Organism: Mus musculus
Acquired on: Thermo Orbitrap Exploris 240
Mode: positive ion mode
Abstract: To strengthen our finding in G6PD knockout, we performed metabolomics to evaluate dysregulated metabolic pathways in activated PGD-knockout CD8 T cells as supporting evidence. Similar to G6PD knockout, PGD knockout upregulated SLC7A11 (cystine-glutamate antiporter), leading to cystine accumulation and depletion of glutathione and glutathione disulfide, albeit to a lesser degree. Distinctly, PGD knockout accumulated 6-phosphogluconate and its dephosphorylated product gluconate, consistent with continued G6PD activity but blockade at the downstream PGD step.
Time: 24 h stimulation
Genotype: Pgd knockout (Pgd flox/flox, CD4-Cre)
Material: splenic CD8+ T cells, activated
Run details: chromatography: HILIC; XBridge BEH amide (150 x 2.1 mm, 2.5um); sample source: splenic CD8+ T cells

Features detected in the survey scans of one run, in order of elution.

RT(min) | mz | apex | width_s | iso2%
2.72 | 476.264 | 3.5e5 | 6 | -
2.72 | 183.149 | 3.1e5 | 8 | -
2.72 | 309.111 | 3.0e5 | 8 | -
2.72 | 288.253 | 2.9e5 | 6 | -
2.72 | 736.543 | 2.3e5 | 8 | -
2.72 | 332.112 | 2.1e5 | 7 | -
2.72 | 237.946 | 2.0e5 | 14 | -
2.72 | 528.411 | 1.9e5 | 5 | -
2.72 | 239.944 | 1.7e5 | 12 | -
2.72 | 688.283 | 1.7e5 | 4 | -
2.72 | 678.479 | 1.6e5 | 4 | -
2.72 | 196.181 | 1.6e5 | 6 | -
2.72 | 243.170 | 1.5e5 | 5 | -
2.72 | 154.123 | 1.5e5 | 12 | -
2.72 | 387.104 | 1.4e5 | 6 | -
2.72 | 167.154 | 1.4e5 | 6 | -
2.72 | 470.369 | 1.4e5 | 4 | -
2.72 | 155.154 | 1.4e5 | 4 | -
2.72 | 159.149 | 1.3e5 | 8 | -
2.72 | 701.279 | 1.3e5 | 4 | -
2.72 | 780.569 | 1.3e5 | 10 | -
2.72 | 388.269 | 1.3e5 | 5 | -
2.72 | 776.233 | 1.3e5 | 9 | -
2.72 | 328.233 | 1.2e5 | 8 | -
2.72 | 762.559 | 9.8e4 | 8 | -
2.72 | 212.164 | 9.8e4 | 10 | -
2.72 | 925.271 | 9.5e4 | 9 | -
2.72 | 360.238 | 9.2e4 | 7 | -
2.72 | 184.133 | 8.5e4 | 9 | -
2.72 | 320.207 | 8.5e4 | 13 | -
2.72 | 348.239 | 8.3e4 | 7 | -
2.72 | 180.138 | 8.2e4 | 4 | -
2.72 | 178.122 | 7.6e4 | 7 | -
2.72 | 366.248 | 7.4e4 | 9 | -
2.72 | 973.579 | 7.1e4 | 6 | -
2.72 | 308.186 | 7.0e4 | 11 | -
2.72 | 265.977 | 6.8e4 | 7 | -
2.72 | 186.112 | 6.6e4 | 10 | -
2.72 | 338.217 | 5.6e4 | 6 | -
2.73 | 436.342 | 4.7e5 | 8 | -
2.73 | 174.112 | 3.1e5 | 5 | -
2.73 | 142.086 | 2.9e5 | 6 | -
2.73 | 532.356 | 2.4e5 | 12 | -
2.73 | 716.552 | 2.3e5 | 6 | -
2.73 | 294.191 | 1.9e5 | 4 | -
2.73 | 149.013 | 1.5e5 | 9 | -
2.73 | 301.041 | 1.4e5 | 6 | -
2.73 | 456.353 | 1.3e5 | 4 | -
2.73 | 485.359 | 1.3e5 | 4 | -
2.73 | 766.560 | 1.2e5 | 6 | -
2.73 | 714.263 | 1.1e5 | 9 | -
2.73 | 158.117 | 1.1e5 | 8 | -
2.73 | 132.965 | 1.1e5 | 13 | -
2.73 | 208.169 | 1.1e5 | 7 | -
2.73 | 174.128 | 1.0e5 | 4 | -
2.73 | 239.197 | 9.7e4 | 4 | -
2.73 | 703.213 | 7.9e4 | 7 | -
2.73 | 761.376 | 7.3e4 | 4 | -
2.73 | 196.154 | 7.1e4 | 10 | -
2.73 | 204.138 | 5.3e4 | 8 | -
2.75 | 702.536 | 5.2e5 | 6 | -
2.75 | 686.231 | 4.5e5 | 7 | -
2.75 | 210.899 | 3.3e5 | 13 | -
2.75 | 722.510 | 2.7e5 | 10 | -
2.75 | 207.159 | 1.9e5 | 10 | -
2.75 | 146.118 | 1.7e5 | 6 | -
2.75 | 538.164 | 1.7e5 | 5 | -
2.75 | 134.096 | 1.4e5 | 12 | -
2.75 | 306.192 | 1.3e5 | 7 | -
2.75 | 429.191 | 1.3e5 | 8 | -
2.75 | 572.437 | 1.3e5 | 4 | -
2.75 | 368.228 | 1.3e5 | 4 | -
2.75 | 170.117 | 1.2e5 | 11 | -
2.75 | 202.144 | 1.2e5 | 6 | -
2.75 | 850.252 | 1.2e5 | 9 | -
2.75 | 851.252 | 1.1e5 | 9 | -
2.75 | 145.985 | 9.2e4 | 13 | -
2.75 | 328.321 | 8.4e4 | 4 | -
2.75 | 274.941 | 8.3e4 | 15 | -
2.75 | 316.285 | 7.3e4 | 5 | -
2.75 | 151.111 | 7.1e4 | 20 | -
2.76 | 707.104 | 5.4e5 | 6 | -
2.76 | 688.521 | 3.8e5 | 5 | -
2.76 | 447.201 | 2.1e5 | 7 | -
2.76 | 352.233 | 1.3e5 | 4 | -
2.76 | 150.091 | 1.1e5 | 6 | -
2.76 | 184.169 | 8.8e4 | 9 | -
2.76 | 384.295 | 8.7e4 | 4 | -
2.76 | 186.008 | 8.5e4 | 11 | -
2.76 | 292.211 | 7.5e4 | 5 | -
2.76 | 333.105 | 6.9e4 | 5 | -
2.76 | 182.154 | 6.7e4 | 7 | -
2.78 | 836.544 | 5.7e5 | 5 | -
2.78 | 202.090 | 4.6e5 | 5 | -
2.78 | 639.228 | 3.6e5 | 6 | -
2.78 | 977.325 | 3.2e5 | 11 | -
2.78 | 971.573 | 3.0e5 | 8 | -
2.78 | 159.047 | 3.0e5 | 5 | -
2.78 | 382.216 | 2.8e5 | 4 | -
2.78 | 347.083 | 2.6e5 | 7 | -
2.78 | 924.270 | 1.4e5 | 9 | -
2.78 | 628.195 | 1.3e5 | 9 | -
2.78 | 723.332 | 1.3e5 | 7 | -
2.78 | 142.123 | 1.1e5 | 12 | -
2.78 | 371.049 | 1.0e5 | 7 | -
2.78 | 226.122 | 9.2e4 | 7 | -
2.78 | 243.207 | 8.3e4 | 5 | -
2.78 | 213.185 | 5.6e4 | 9 | -
2.78 | 312.001 | 5.5e4 | 11 | -
2.79 | 776.559 | 7.1e5 | 4 | -
2.79 | 796.543 | 5.0e5 | 4 | -
2.79 | 368.183 | 4.6e5 | 8 | -
2.79 | 778.575 | 3.5e5 | 6 | -
2.79 | 227.659 | 2.8e5 | 13 | -
2.79 | 812.545 | 1.9e5 | 7 | -
2.79 | 174.058 | 1.7e5 | 7 | -
2.79 | 199.169 | 1.6e5 | 12 | -
2.79 | 155.106 | 1.3e5 | 24 | -
2.79 | 140.107 | 1.2e5 | 9 | -
2.79 | 170.154 | 1.1e5 | 11 | -
2.79 | 172.097 | 9.0e4 | 11 | -
2.79 | 198.149 | 8.9e4 | 10 | -
2.79 | 310.115 | 7.4e4 | 8 | -
2.81 | 738.509 | 3.3e5 | 5 | -
2.81 | 136.076 | 3.2e5 | 4 | -
2.81 | 840.570 | 3.1e5 | 3 | -
2.81 | 159.092 | 3.1e5 | 6 | -
2.81 | 788.523 | 2.7e5 | 4 | -
2.81 | 876.561 | 2.5e5 | 4 | -
2.81 | 251.185 | 2.0e5 | 6 | -
2.81 | 169.133 | 1.1e5 | 10 | -
2.81 | 625.216 | 1.1e5 | 7 | -
2.81 | 128.107 | 9.4e4 | 10 | -
2.83 | 353.117 | 6.3e5 | 4 | -
2.83 | 424.235 | 5.1e5 | 4 | -
2.83 | 307.111 | 4.0e5 | 4 | -
2.83 | 244.191 | 2.9e5 | 7 | -
2.83 | 226.180 | 2.5e5 | 5 | -
2.83 | 510.137 | 2.2e5 | 5 | -
2.83 | 218.175 | 1.8e5 | 5 | -
2.83 | 738.544 | 1.5e5 | 6 | -
2.83 | 171.138 | 1.2e5 | 13 | -
2.84 | 546.356 | 7.0e5 | 5 | -
2.84 | 327.337 | 6.4e5 | 4 | -
2.84 | 818.607 | 5.3e5 | 5 | -
2.84 | 820.586 | 5.1e5 | 5 | -
2.84 | 675.545 | 4.5e5 | 5 | -
2.84 | 538.387 | 4.2e5 | 5 | -
2.84 | 299.306 | 4.2e5 | 4 | -
2.84 | 744.591 | 4.2e5 | 6 | -
2.84 | 568.341 | 4.0e5 | 5 | -
2.84 | 790.575 | 4.0e5 | 5 | -
2.84 | 820.622 | 4.0e5 | 5 | -
2.84 | 692.524 | 3.9e5 | 5 | -
2.84 | 879.307 | 3.8e5 | 4 | -
2.84 | 400.342 | 3.8e5 | 4 | -
2.84 | 718.575 | 3.7e5 | 6 | -
2.84 | 343.296 | 3.6e5 | 5 | -
2.84 | 880.586 | 3.5e5 | 5 | -
2.84 | 740.559 | 3.5e5 | 5 | -
2.84 | 728.524 | 3.5e5 | 5 | -
2.84 | 191.081 | 3.5e5 | 4 | -
2.84 | 548.373 | 3.3e5 | 4 | -
2.84 | 910.633 | 3.3e5 | 5 | -
2.84 | 862.280 | 3.3e5 | 4 | -
2.84 | 454.293 | 3.2e5 | 5 | -
2.84 | 506.361 | 2.9e5 | 5 | -
2.84 | 914.664 | 2.7e5 | 17 | -
2.84 | 716.524 | 2.5e5 | 5 | -
2.84 | 371.327 | 2.4e5 | 4 | -
2.84 | 912.649 | 2.4e5 | 5 | -
2.84 | 818.571 | 2.3e5 | 6 | -
2.84 | 288.290 | 2.2e5 | 6 | -
2.84 | 536.372 | 2.1e5 | 4 | -
2.84 | 826.597 | 2.1e5 | 4 | -
2.84 | 510.392 | 2.1e5 | 4 | -
2.84 | 494.361 | 2.0e5 | 4 | -
2.84 | 700.573 | 2.0e5 | 6 | -
2.84 | 846.602 | 1.8e5 | 5 | -
2.84 | 764.558 | 1.8e5 | 6 | -
2.84 | 502.294 | 1.7e5 | 4 | -
2.84 | 878.571 | 1.6e5 | 4 | -
2.84 | 538.423 | 1.5e5 | 4 | -
2.84 | 550.162 | 1.4e5 | 17 | -
2.84 | 162.091 | 1.4e5 | 3 | -
2.84 | 809.540 | 1.4e5 | 4 | -
2.84 | 203.085 | 1.3e5 | 32 | -
2.84 | 690.508 | 1.3e5 | 4 | -
2.84 | 742.575 | 1.2e5 | 4 | -
2.84 | 848.616 | 8.6e4 | 4 | -
2.86 | 772.587 | 7.2e5 | 6 | -
2.86 | 520.341 | 6.0e5 | 5 | -
2.86 | 494.325 | 4.8e5 | 5 | -
2.86 | 482.361 | 4.0e5 | 5 | -
2.86 | 689.560 | 2.6e5 | 4 | -
2.86 | 552.404 | 2.4e5 | 4 | -
2.86 | 298.347 | 2.3e5 | 5 | -
2.86 | 508.341 | 2.1e5 | 5 | -
2.86 | 189.058 | 1.4e5 | 10 | -
2.86 | 284.179 | 1.4e5 | 20 | -
2.86 | 729.592 | 1.3e5 | 5 | -
2.86 | 135.101 | 1.2e5 | 31 | -
2.86 | 586.234 | 1.0e5 | 15 | -
2.87 | 212.149 | 2.0e5 | 29 | -
2.87 | 518.323 | 1.9e5 | 5 | -
2.87 | 177.112 | 1.5e5 | 29 | -
2.87 | 327.201 | 1.5e5 | 15 | -
2.87 | 364.142 | 1.0e5 | 18 | -
2.87 | 226.122 | 8.6e4 | 21 | -
2.87 | 152.100 | 8.3e4 | 20 | -
2.89 | 133.086 | 4.7e5 | 47 | -
2.89 | 808.535 | 1.5e5 | 18 | -
2.89 | 337.143 | 1.4e5 | 25 | -
2.89 | 484.190 | 1.4e5 | 28 | -
2.89 | 346.132 | 8.9e4 | 6 | -
2.89 | 162.009 | 8.1e4 | 5 | -
2.89 | 132.965 | 7.1e4 | 4 | -
2.91 | 122.081 | 1.6e5 | 9 | -
2.91 | 174.160 | 1.4e5 | 9 | -
2.91 | 168.123 | 1.2e5 | 39 | -
2.91 | 261.131 | 8.1e4 | 6 | -
2.91 | 223.063 | 8.1e4 | 12 | -
2.91 | 145.985 | 6.7e4 | 5 | -
2.91 | 340.357 | 6.3e4 | 8 | -
2.91 | 344.262 | 5.6e4 | 8 | -
2.92 | 223.045 | 9.5e4 | 10 | -
2.92 | 186.058 | 6.0e4 | 9 | -
2.94 | 345.231 | 1.9e5 | 28 | -
2.94 | 273.091 | 1.2e5 | 17 | -
2.94 | 266.105 | 9.3e4 | 20 | -
2.94 | 532.355 | 7.8e4 | 8 | -
2.95 | 297.083 | 7.4e4 | 10 | -
2.95 | 228.196 | 7.0e4 | 16 | -
2.95 | 353.048 | 5.3e4 | 12 | -
2.95 | 169.122 | 5.2e4 | 15 | -
2.95 | 195.137 | 4.9e4 | 11 | -
2.95 | 924.271 | 4.4e4 | 4 | -
2.97 | 227.661 | 1.4e5 | 6 | -
2.97 | 407.386 | 7.2e4 | 10 | -
2.97 | 336.110 | 6.5e4 | 13 | -
2.97 | 326.342 | 5.6e4 | 7 | -
2.97 | 270.279 | 5.5e4 | 9 | -
2.99 | 836.300 | 7.7e4 | 10 | -
2.99 | 310.139 | 7.3e4 | 9 | -
2.99 | 367.133 | 6.4e4 | 9 | -
2.99 | 468.390 | 5.7e4 | 10 | -
2.99 | 850.251 | 5.7e4 | 7 | -
2.99 | 155.106 | 5.6e4 | 14 | -
3.00 | 210.196 | 6.0e5 | 6 | -
3.00 | 573.238 | 5.9e5 | 7 | -
3.00 | 185.165 | 4.5e5 | 6 | -
3.00 | 354.185 | 4.1e5 | 6 | -
3.00 | 380.164 | 3.1e5 | 7 | -
3.00 | 182.165 | 2.8e5 | 6 | -
3.00 | 488.301 | 2.2e5 | 7 | -
3.00 | 708.513 | 2.2e5 | 8 | -
3.00 | 797.626 | 1.8e5 | 20 | -
3.00 | 183.149 | 1.7e5 | 5 | -
3.00 | 436.342 | 1.3e5 | 7 | -
3.00 | 159.149 | 1.2e5 | 4 | -
3.00 | 184.181 | 1.0e5 | 7 | -
3.00 | 174.058 | 8.2e4 | 12 | -
3.00 | 167.154 | 8.1e4 | 4 | -
3.00 | 337.316 | 7.6e4 | 8 | -
3.00 | 123.080 | 7.6e4 | 17 | -
3.00 | 430.244 | 6.1e4 | 10 | -
3.00 | 818.638 | 5.8e4 | 14 | -
3.00 | 193.143 | 5.8e4 | 17 | -
3.00 | 394.353 | 5.4e4 | 7 | -
3.00 | 424.363 | 5.3e4 | 10 | -
3.00 | 512.416 | 5.2e4 | 8 | -
3.02 | 736.578 | 4.6e5 | 20 | -
3.02 | 335.106 | 3.9e5 | 15 | -
3.02 | 382.216 | 1.5e5 | 9 | -
3.02 | 300.217 | 1.4e5 | 9 | -
3.02 | 223.144 | 1.1e5 | 5 | -
3.02 | 134.117 | 9.7e4 | 23 | -
3.02 | 210.112 | 9.5e4 | 14 | -
3.02 | 438.379 | 7.5e4 | 13 | -
3.02 | 404.207 | 7.5e4 | 11 | -
3.02 | 169.133 | 6.3e4 | 25 | -
3.02 | 434.245 | 6.2e4 | 10 | -
3.02 | 475.272 | 6.1e4 | 12 | -
3.02 | 809.550 | 6.0e4 | 5 | -
3.02 | 409.235 | 5.9e4 | 15 | -
3.02 | 339.149 | 5.7e4 | 14 | -
3.03 | 788.613 | 7.2e5 | 20 | 12
3.03 | 617.247 | 4.2e5 | 12 | -
3.03 | 865.652 | 1.4e5 | 19 | -
3.03 | 217.107 | 1.1e5 | 13 | -
3.03 | 168.102 | 9.8e4 | 20 | -
3.03 | 198.149 | 8.5e4 | 20 | -
3.03 | 309.149 | 8.1e4 | 15 | -
3.03 | 445.233 | 8.0e4 | 15 | -
3.03 | 211.133 | 7.2e4 | 15 | -
3.03 | 387.180 | 6.9e4 | 14 | -
3.03 | 304.176 | 6.6e4 | 10 | -
3.03 | 526.432 | 6.5e4 | 10 | -
3.03 | 310.141 | 6.5e4 | 12 | -
3.03 | 692.559 | 6.1e4 | 5 | -
3.03 | 246.170 | 5.8e4 | 17 | -
3.03 | 324.183 | 5.7e4 | 26 | -
3.03 | 467.348 | 5.7e4 | 6 | -
3.03 | 166.086 | 5.5e4 | 11 | -
3.03 | 212.164 | 5.2e4 | 10 | -
3.03 | 760.527 | 4.7e4 | 8 | -
3.05 | 746.606 | 6.4e5 | 20 | -
3.05 | 774.602 | 2.9e5 | 20 | -
3.05 | 184.060 | 2.5e5 | 30 | -
3.05 | 306.291 | 1.7e5 | 9 | -
3.05 | 291.116 | 1.0e5 | 13 | -
3.05 | 180.107 | 9.7e4 | 19 | -
3.05 | 309.108 | 9.1e4 | 15 | -
3.05 | 317.216 | 6.7e4 | 16 | -
3.05 | 281.138 | 6.5e4 | 15 | -
3.05 | 676.548 | 6.4e4 | 5 | -
3.05 | 545.343 | 6.0e4 | 6 | -
3.05 | 239.128 | 5.6e4 | 16 | -
3.05 | 209.154 | 5.5e4 | 10 | -
3.05 | 550.387 | 5.3e4 | 5 | -
3.05 | 357.059 | 5.1e4 | 6 | -
3.06 | 331.109 | 6.7e5 | 17 | -
3.06 | 162.058 | 4.8e5 | 14 | -
3.06 | 810.579 | 2.9e5 | 18 | -
3.06 | 176.071 | 2.8e5 | 15 | -
3.06 | 163.075 | 2.6e5 | 23 | -
3.06 | 468.309 | 1.9e5 | 8 | -
3.06 | 179.128 | 1.8e5 | 14 | -
3.06 | 393.159 | 1.6e5 | 17 | -
3.06 | 840.644 | 1.5e5 | 18 | -
3.06 | 190.144 | 1.3e5 | 22 | -
3.06 | 174.149 | 1.1e5 | 28 | -
3.06 | 175.086 | 9.6e4 | 15 | -
3.06 | 178.070 | 9.0e4 | 16 | -
3.06 | 270.305 | 8.9e4 | 6 | -
3.06 | 811.669 | 8.6e4 | 14 | -
3.06 | 145.032 | 7.5e4 | 14 | -
3.06 | 213.148 | 7.5e4 | 15 | -
3.06 | 310.118 | 7.5e4 | 11 | -
3.06 | 215.175 | 7.2e4 | 13 | -
3.06 | 214.144 | 6.9e4 | 19 | -
3.06 | 171.101 | 6.8e4 | 12 | -
3.06 | 230.175 | 6.7e4 | 16 | -
3.06 | 495.328 | 6.5e4 | 5 | -
3.06 | 325.121 | 6.2e4 | 10 | -
3.06 | 186.112 | 6.0e4 | 11 | -
3.06 | 424.235 | 5.9e4 | 13 | -
3.06 | 308.114 | 5.7e4 | 13 | -
3.06 | 209.138 | 5.3e4 | 11 | -
3.06 | 172.097 | 5.1e4 | 17 | -
3.06 | 216.123 | 4.6e4 | 19 | -
3.08 | 177.102 | 2.2e5 | 27 | -
3.08 | 284.331 | 2.1e5 | 14 | -
3.08 | 249.134 | 1.8e5 | 12 | -
3.08 | 343.295 | 1.7e5 | 9 | -
3.08 | 223.154 | 1.5e5 | 13 | -
3.08 | 312.362 | 1.3e5 | 19 | -
3.08 | 181.026 | 1.1e5 | 21 | -
3.08 | 180.066 | 9.0e4 | 9 | -
3.08 | 243.088 | 7.9e4 | 7 | -
3.08 | 709.198 | 7.5e4 | 8 | -
3.08 | 299.149 | 6.9e4 | 10 | -
3.08 | 227.128 | 6.3e4 | 17 | -
3.08 | 283.092 | 5.9e4 | 13 | -
3.10 | 192.159 | 1.2e5 | 12 | -
3.10 | 808.545 | 7.4e4 | 14 | -
3.10 | 131.070 | 6.7e4 | 13 | -
3.10 | 228.268 | 6.5e4 | 9 | -
3.10 | 253.227 | 6.4e4 | 25 | -
3.10 | 192.107 | 6.0e4 | 6 | -
3.10 | 184.133 | 5.9e4 | 6 | -
3.10 | 219.122 | 5.9e4 | 14 | -
3.11 | 138.091 | 2.6e5 | 46 | -
3.11 | 669.205 | 2.3e5 | 11 | -
3.11 | 184.097 | 1.9e5 | 11 | -
3.11 | 347.083 | 1.8e5 | 17 | -
3.11 | 180.097 | 1.0e5 | 20 | -
3.11 | 211.144 | 6.8e4 | 17 | -
3.11 | 504.338 | 5.9e4 | 11 | -
3.11 | 256.300 | 5.7e4 | 8 | -
3.11 | 592.390 | 5.5e4 | 7 | -
3.11 | 152.070 | 5.2e4 | 5 | -
3.11 | 460.312 | 4.7e4 | 12 | -
3.11 | 165.075 | 4.5e4 | 11 | -
3.11 | 402.270 | 4.4e4 | 14 | -
3.11 | 148.042 | 4.3e4 | 5 | -
3.13 | 128.070 | 9.7e4 | 20 | -
3.13 | 305.157 | 5.2e4 | 9 | -
3.13 | 243.134 | 4.7e4 | 7 | -
3.13 | 195.117 | 4.5e4 | 16 | -
3.13 | 170.081 | 4.0e4 | 7 | -
3.14 | 360.363 | 4.7e5 | 8 | -
3.14 | 192.107 | 9.0e4 | 11 | -
3.14 | 261.131 | 8.0e4 | 9 | -
3.14 | 346.131 | 6.0e4 | 9 | -
3.14 | 174.112 | 5.5e4 | 16 | -
3.14 | 548.363 | 5.3e4 | 10 | -
3.16 | 375.098 | 7.2e4 | 11 | -
3.20 | 180.098 | 7.1e4 | 13 | -
3.20 | 782.532 | 6.2e4 | 10 | -
